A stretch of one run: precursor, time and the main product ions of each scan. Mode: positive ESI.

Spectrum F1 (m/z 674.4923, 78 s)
strong (>30%): 674.4950
medium (5-30%): 503.2949 614.1800 616.1721
weak (<5%): 89.0600 115.1120 133.0845 159.1414 177.1122 191.1276 557.1568 570.2667 614.2637 638.1675 657.3155 657.4753 657.5003 665.9625

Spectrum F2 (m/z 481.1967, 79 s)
strong (>30%): 481.1985
weak (<5%): 338.9695 409.2762 421.1502

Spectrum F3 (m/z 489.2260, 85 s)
strong (>30%): 59.0626 489.2256
medium (5-30%): 133.0661 416.2190 472.2752
weak (<5%): 119.0855 120.0904 134.0679 136.0837 195.0371 237.0834 249.1129 250.1124 282.1469 309.1766 392.3439 426.2315 472.3984

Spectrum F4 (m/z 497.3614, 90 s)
strong (>30%): 184.0730
medium (5-30%): 185.0755 479.3297
weak (<5%): 86.0978 125.0000

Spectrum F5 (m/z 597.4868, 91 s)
strong (>30%): 524.1066 580.1716 597.4793
medium (5-30%): 59.0623 195.0344 416.1505 498.3575 517.3408 535.2809
weak (<5%): 116.9664 117.0086 311.0468 360.0843 403.2964 477.1758 479.2670 493.0973 517.3614

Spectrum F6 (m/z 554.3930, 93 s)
strong (>30%): 184.0731 496.3403
medium (5-30%): 519.3998 554.3892
weak (<5%): 125.0039 478.3388 483.3709

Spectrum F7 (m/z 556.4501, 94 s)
strong (>30%): 371.2276 521.4195 539.4262
medium (5-30%): 89.0612 133.0858 177.1120 327.1991 343.2646 379.2850 391.3562 467.3900 485.3979 498.3468 503.4106
weak (<5%): 221.1362 223.1672 265.1653 415.2830

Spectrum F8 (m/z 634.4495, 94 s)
strong (>30%): 634.4481
medium (5-30%): 89.0611 133.0862 291.2353 617.1673 617.4125 617.4288
weak (<5%): 71.0870 119.0892 177.1107 184.0618 184.0755 195.0425 335.2433 335.2653 491.2900 554.4569 617.3447

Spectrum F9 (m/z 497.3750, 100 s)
strong (>30%): 184.0735 185.0765 479.3329
medium (5-30%): 86.0979 104.1082 105.1110 125.0001 314.2774
weak (<5%): 166.0629 258.1102 313.2752 420.2593 495.7492

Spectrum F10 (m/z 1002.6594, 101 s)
strong (>30%): 1002.6519
medium (5-30%): 496.3372 518.3215 991.6606
weak (<5%): 104.1056 184.0728 459.2549 478.3360 497.3358 534.2830 534.3121 554.3859 616.1757 754.9973 755.0170 924.5403 992.6613 999.6725

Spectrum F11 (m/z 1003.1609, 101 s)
strong (>30%): 1003.1572
medium (5-30%): 496.3357 991.6702 992.6661
weak (<5%): 104.1069 184.0704 478.3272 496.3593 497.3547 510.3655 518.3172 518.3394 519.3095 534.2762 757.4213 809.1804 911.5429 991.7117

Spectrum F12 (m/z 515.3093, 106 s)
strong (>30%): 515.3136
medium (5-30%): 104.1088 478.3316 485.7814
weak (<5%): 59.0622 135.0878 195.0387 240.0980 313.2812 329.1999 329.2132 330.2087 416.2187 419.1864 431.1950 475.2028 478.3129 498.3965

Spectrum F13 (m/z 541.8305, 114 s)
strong (>30%): 506.4261 524.4360 541.8304
medium (5-30%): 104.1079 219.1880 281.2502 470.4055 488.4019 488.4394 504.3380 505.4347 512.2955 523.4133 523.4359
weak (<5%): 184.0755 225.1845 340.2776 460.4178

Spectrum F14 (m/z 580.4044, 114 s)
strong (>30%): 522.3544
medium (5-30%): 184.0739 504.3425 580.4067
weak (<5%): 104.1083

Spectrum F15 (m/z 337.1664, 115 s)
strong (>30%): 337.1675
medium (5-30%): 89.0618 122.9740 151.0974 152.1016 156.9801 165.0212 167.0357 170.9953 185.0088 225.0420 239.0596 319.1927 320.2907 335.1533
weak (<5%): 182.9963 211.0271 279.0931

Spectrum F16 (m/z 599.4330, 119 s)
strong (>30%): 319.1965 599.4349
medium (5-30%): 219.1753 337.2036 470.2367 582.3613
weak (<5%): 59.0680 179.1144 346.1838 364.1854 364.2083

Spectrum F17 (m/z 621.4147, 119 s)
strong (>30%): 522.3580 621.4057
medium (5-30%): 184.0770 185.0739 341.1734 341.1924 427.0208 561.2982 603.0193
weak (<5%): 59.0646 104.1112 232.9927 427.3558 497.0886 505.2807 522.3378 563.4361 579.4041

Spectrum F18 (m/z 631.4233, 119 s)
strong (>30%): 510.3589 533.3396
medium (5-30%): 100.1092 119.0822 120.0939 133.0916 177.0990 195.0367 217.0212 333.1928 437.1993 474.2668 527.3174 532.2789 532.2903 571.1783 614.4650
weak (<5%): 573.3543

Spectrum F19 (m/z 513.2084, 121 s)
strong (>30%): 457.1514 513.2137
medium (5-30%): 184.0734 185.0746 186.0778 495.3496
weak (<5%): 104.1075 105.1115 187.0784 195.0365 232.9868 319.1945 327.2077 328.2105 455.6979 461.9590 478.3912 496.4001

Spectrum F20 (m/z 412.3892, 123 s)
strong (>30%): 59.0640 395.2658 412.3872
medium (5-30%): 100.1152 115.0788 217.0177 218.0188 218.0253 232.9839 274.9315 279.1693 292.9993
weak (<5%): 87.0450 123.1112 149.1307 352.0503

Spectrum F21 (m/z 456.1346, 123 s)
strong (>30%): 399.0787 415.1088 456.1333
medium (5-30%): 196.9366 299.0278 369.0678 433.1161 443.1188
weak (<5%): 224.9438 340.1971 340.7101 349.2238 417.0797 417.0951 443.0973

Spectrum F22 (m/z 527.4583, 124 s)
strong (>30%): 133.0866 327.2017 328.2054
medium (5-30%): 89.0619 134.0896 177.1126 178.1171 284.1803 510.1878 510.4077
weak (<5%): 90.0642 221.1391 222.1431 239.1485 240.1540 283.1770 454.1295

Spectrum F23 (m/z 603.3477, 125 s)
strong (>30%): 195.0376
medium (5-30%): 116.9694 219.1737 409.3285 558.3151
weak (<5%): 305.1226 368.1884 543.1776 568.3744

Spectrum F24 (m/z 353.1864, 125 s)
strong (>30%): 353.1873
medium (5-30%): 83.0511 147.1165 232.9832 293.0082 336.2992
weak (<5%): 55.0588 57.0732 109.1027 146.8722 147.0829 148.8899 159.0219 159.0840 211.0523 215.0857 252.1970 297.1292

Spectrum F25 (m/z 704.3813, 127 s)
strong (>30%): 510.3531
medium (5-30%): 184.0724 492.3391 704.3818
weak (<5%): 195.0362

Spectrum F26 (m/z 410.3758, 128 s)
strong (>30%): 59.0637 149.0244 410.3759
medium (5-30%): 71.0844 113.1340 115.0773 167.0354 261.1577 375.2975 393.2362
weak (<5%): 55.0590 87.0459 195.0516 231.1615 393.3132

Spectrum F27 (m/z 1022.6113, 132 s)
strong (>30%): 492.3438
medium (5-30%): 433.1561 534.2717 1022.6130

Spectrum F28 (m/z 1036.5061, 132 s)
strong (>30%): 531.2733 548.2991
medium (5-30%): 397.1981 1036.5029
weak (<5%): 119.0865 411.1800 547.2676

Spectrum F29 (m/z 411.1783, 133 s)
strong (>30%): 217.0190 411.1813
medium (5-30%): 115.0819 133.0660 149.0234 150.0316 195.0392 296.1876 310.1669 351.2257
weak (<5%): 89.0618 105.0709 277.1097 279.1645 304.6912 310.1828

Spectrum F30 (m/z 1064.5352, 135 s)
strong (>30%): 576.3311
medium (5-30%): 531.2695 533.3344 552.4296
weak (<5%): 295.1954 397.1988 534.2692 551.4321 807.6433

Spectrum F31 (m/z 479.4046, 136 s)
strong (>30%): 299.1870
medium (5-30%): 59.0638 102.9683 279.2181 317.2056 357.2461 359.1902 359.2111 377.2032

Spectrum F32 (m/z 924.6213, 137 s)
strong (>30%): 377.3260 394.3520
medium (5-30%): 195.1225 411.0439 546.3568 651.4031 668.2611 865.6328 924.6235
weak (<5%): 412.0433 412.0573 531.2748 548.3101 667.2611 847.6042 847.6428 864.6075 907.6586

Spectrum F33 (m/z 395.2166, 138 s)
strong (>30%): 195.1238 196.1262 313.1681 354.1952 378.3290
medium (5-30%): 89.0614 133.0870 134.0904 156.9806 158.9986 170.9955 173.0108 185.0125 331.1813 372.2021
weak (<5%): 90.0654 122.9732 201.0465

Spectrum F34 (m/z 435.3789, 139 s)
strong (>30%): 59.0633 435.3745
medium (5-30%): 147.1160 165.0348 229.0027 253.0815 315.2968 377.2050 399.3304 417.3397 418.2189
weak (<5%): 89.0608 295.1876 375.2382

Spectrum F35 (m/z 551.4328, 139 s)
strong (>30%): 295.1955 534.2889 551.4362
medium (5-30%): 119.0865 120.0900 237.1613 294.9997 310.1406 313.2061 357.2824 491.2258 510.1874
weak (<5%): 133.0684 309.1397 414.1805 414.2059 498.2206 533.2750

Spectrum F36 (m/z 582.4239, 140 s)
strong (>30%): 184.0758 524.3737
medium (5-30%): 547.4349
weak (<5%): 522.3859

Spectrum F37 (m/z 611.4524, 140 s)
strong (>30%): 295.1943 551.4340 576.4745 611.4449
medium (5-30%): 279.2310 280.2379 313.2059 355.2243 404.3599 491.2270 558.4624 569.4491 593.4643 594.3828 594.4797
weak (<5%): 278.2225 390.3524 575.4632

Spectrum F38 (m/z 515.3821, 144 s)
strong (>30%): 515.3809
medium (5-30%): 59.0633 195.0333 217.0213 232.9837 395.1721 434.4041
weak (<5%): 100.1152 177.0975 237.0861 247.1662 251.0002 265.1693 273.1790 321.2149 321.2440 394.9687 431.0938

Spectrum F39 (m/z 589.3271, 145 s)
strong (>30%): 589.3243
medium (5-30%): 59.0633
weak (<5%): 531.2750

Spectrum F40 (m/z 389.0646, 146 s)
strong (>30%): 195.0358
medium (5-30%): 116.9681 371.0551
weak (<5%): 134.9781 152.9888 389.0643

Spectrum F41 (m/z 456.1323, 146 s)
strong (>30%): 456.1334
medium (5-30%): 59.0582 295.1885 313.0851 333.1394 336.1860 355.2218 359.0435 387.0477 403.3586 415.1111 421.3711 433.1330 443.1188
weak (<5%): 227.1290 353.2643 377.0562 396.2281

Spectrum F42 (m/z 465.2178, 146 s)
strong (>30%): 220.1249 235.1487 331.1439
medium (5-30%): 131.0889 222.1429 223.1458 237.1635 237.1728 251.1406 281.0996 281.1140 345.2119 405.2125
weak (<5%): 145.1066 195.0355 236.1522 361.1933 385.2907

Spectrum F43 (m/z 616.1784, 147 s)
strong (>30%): 616.1752
medium (5-30%): 557.1627
weak (<5%): 133.0834 282.2445 338.2368 408.3959 498.1533 580.5115 599.4267 607.4491

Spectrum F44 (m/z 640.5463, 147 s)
strong (>30%): 525.3779 543.3431 580.2897 640.5494
medium (5-30%): 279.2369 282.0089 297.2415 341.1795 358.2088 391.3548 506.3520 524.2719 524.3649 577.4528 577.4891 595.4818 605.4898 623.2844

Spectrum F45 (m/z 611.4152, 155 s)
strong (>30%): 611.4175
medium (5-30%): 576.4678 594.4807
weak (<5%): 195.0353 219.1744 277.2227 278.2147 279.2351 295.2283 327.2233 355.0680 356.0717 404.3563 524.3809 558.4464 558.4716 576.4977 594.5023

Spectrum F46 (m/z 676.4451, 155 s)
strong (>30%): 616.1767 676.4550
medium (5-30%): 184.0728
weak (<5%): 617.5126 640.4617

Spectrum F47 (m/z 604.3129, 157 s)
strong (>30%): 604.3149
medium (5-30%): 321.2100 322.2134
weak (<5%): 339.2176 340.2267 487.2820 531.2776 546.3472 569.4060 587.3145

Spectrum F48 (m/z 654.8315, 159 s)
strong (>30%): 581.2430 637.3045 638.3108
medium (5-30%): 337.0251 393.0880 525.1815 582.2482
weak (<5%): 469.1187 526.1842

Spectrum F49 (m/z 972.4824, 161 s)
strong (>30%): 637.3051
medium (5-30%): 581.2437 654.3325 972.4833
weak (<5%): 525.1807 638.3106

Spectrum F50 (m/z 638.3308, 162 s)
strong (>30%): 582.2468
medium (5-30%): 337.0236 393.0849 525.1808 526.1821 581.2385
weak (<5%): 338.0272 394.0886 469.1145 470.1216 621.3098

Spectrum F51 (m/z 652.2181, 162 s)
strong (>30%): 582.2445 635.2920
medium (5-30%): 131.1087 184.0760 393.0966 526.1877 526.2044 579.2026 582.2090 635.2667 635.3117 637.3002
weak (<5%): 526.1627

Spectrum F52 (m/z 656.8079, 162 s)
strong (>30%): 583.2488 639.3116
medium (5-30%): 527.1846 581.2380 582.2460 637.3049 640.3141
weak (<5%): 525.1837 526.1824 584.2527 638.3061 654.3342 656.8087

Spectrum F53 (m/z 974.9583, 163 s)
strong (>30%): 637.3055 659.2882 974.9616
medium (5-30%): 581.2418 638.3084 639.3097 640.3142 654.3303 655.3380
weak (<5%): 525.1724 582.2522 583.2495 641.3174 656.3419 657.3495 966.4401

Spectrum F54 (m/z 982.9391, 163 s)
strong (>30%): 637.3081 675.2634
medium (5-30%): 581.2416 654.3267 659.2824
weak (<5%): 676.2407

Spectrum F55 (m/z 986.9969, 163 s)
strong (>30%): 637.3058 638.3080 682.3624 683.3627
medium (5-30%): 581.2402 654.3345 655.3392 660.2848 986.9971
weak (<5%): 582.2540 676.2609 677.2767

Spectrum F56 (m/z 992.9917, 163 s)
strong (>30%): 637.3052 695.3556
medium (5-30%): 581.2407 654.3320 992.9953
weak (<5%): 638.2997 655.3402 675.2722

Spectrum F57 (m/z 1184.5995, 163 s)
strong (>30%): 531.2749 1184.6030
medium (5-30%): 548.2979 637.3033
weak (<5%): 119.0863 397.2018 411.1801 654.3313

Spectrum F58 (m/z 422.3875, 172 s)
strong (>30%): 319.2849 405.3567
medium (5-30%): 89.0613 151.0951 195.0362 422.3851
weak (<5%): 133.0858 257.2504 301.2741 321.2054 381.2352

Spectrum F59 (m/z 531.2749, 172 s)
strong (>30%): 119.0859 531.2742
medium (5-30%): 133.0657 263.1278 397.2020 411.1801
weak (<5%): 135.0807 235.1478 243.1025 307.1182

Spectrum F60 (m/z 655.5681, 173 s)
strong (>30%): 582.2445 638.3085
medium (5-30%): 526.1837 581.2428
weak (<5%): 525.1787 655.5637

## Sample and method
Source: Homo sapiens
Material: serum
Clinical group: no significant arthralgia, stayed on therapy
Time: baseline
Method: positive mode
Treatment: before aromatase inhibitor therapy
Title: Metabolomics Workbench ST000695 - GNPS - Pilot metabolomics study of aromatase inhibitor associated arthralgias
Accession: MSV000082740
